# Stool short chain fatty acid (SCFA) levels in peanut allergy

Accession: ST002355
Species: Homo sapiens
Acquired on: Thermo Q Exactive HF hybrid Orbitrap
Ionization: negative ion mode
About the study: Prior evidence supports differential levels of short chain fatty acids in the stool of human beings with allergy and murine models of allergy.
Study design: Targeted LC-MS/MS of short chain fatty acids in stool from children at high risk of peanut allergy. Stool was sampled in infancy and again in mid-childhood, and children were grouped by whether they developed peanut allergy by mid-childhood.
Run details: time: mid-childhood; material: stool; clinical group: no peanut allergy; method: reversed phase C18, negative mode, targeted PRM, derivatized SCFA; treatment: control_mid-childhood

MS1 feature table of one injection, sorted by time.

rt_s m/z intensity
396 187.9412 1.7e4
396 225.0549 1.6e4
396 306.1212 1.9e4
396 346.1272 1.7e4
396 256.1205 1.6e4
397 208.0626 2.4e4
397 268.1056 2.3e4
397 163.0254 2.3e4
397 297.1217 2.2e4
397 222.0783 2.2e4
397 210.0629 2.1e4
397 331.1163 2.1e4
397 351.1327 2.1e4
397 304.1166 2.1e4
397 202.1094 2.1e4
397 268.0844 2.1e4
397 265.1057 2.0e4
397 245.0682 2.0e4
397 172.0706 2.0e4
397 337.1172 1.9e4
397 291.0850 1.9e4
397 224.0576 1.9e4
397 186.0436 1.7e4
397 254.1160 1.6e4
397 220.1467 1.1e4
398 191.9311 2.0e4
398 169.8328 1.6e4
398 232.9444 1.5e4
398 163.8966 1.4e4
398 294.8704 1.3e4
398 159.8931 1.5e4
398 371.1220 1.5e4
398 199.0834 1.8e4
398 245.1044 1.6e4
398 283.1315 1.5e4
399 308.1002 2.0e4
399 355.1277 1.4e4
399 255.1101 1.6e4
399 264.0629 3.3e4
399 266.8828 1.6e4
400 251.1151 1.8e4
400 191.9308 1.6e4
400 184.0358 1.8e4
400 234.9117 1.6e4
400 204.9343 1.7e4
400 289.9369 1.6e4
401 175.0273 1.7e4
401 265.8901 1.2e4
401 209.1040 1.9e4
401 247.9237 1.6e4
401 227.9666 1.3e4
401 271.9212 1.2e4
401 176.9597 2.0e4
401 309.8703 1.4e4
401 209.9350 1.2e4
402 261.0995 2.1e4
402 294.1212 1.8e4
402 344.1113 1.7e4
402 275.9062 1.7e4
402 159.9810 1.7e4
402 191.9307 1.5e4
402 290.1010 1.3e4
402 291.1103 3.3e4
402 197.0578 1.9e4
402 295.0952 1.8e4
402 249.0895 1.8e4
402 152.0014 1.7e4
402 300.9024 1.6e4
402 273.0744 1.6e4
402 224.0576 1.6e4
402 195.0672 1.4e4
402 199.8991 2.3e4
402 167.8359 2.1e4
402 225.0781 2.0e4
402 226.9946 1.9e4
402 178.0252 1.5e4
403 228.0989 2.4e4
403 180.0601 2.2e4
403 337.1171 2.1e4
403 172.0720 1.9e4
403 268.0844 1.9e4
403 235.0738 1.9e4
403 238.0581 1.8e4
403 236.1152 1.7e4
403 184.0511 1.4e4
403 237.9302 2.5e4
403 182.9211 2.5e4
403 190.8879 1.6e4
403 492.1816 2.6e4
403 292.8726 1.3e4
404 216.8298 1.7e4
404 261.0995 1.9e4
404 186.0436 1.4e4
405 224.0576 1.8e4
405 251.9953 1.6e4
405 304.1053 1.5e4
405 163.0254 2.4e4
405 197.0464 2.1e4
405 161.0550 2.0e4
405 245.1043 2.0e4
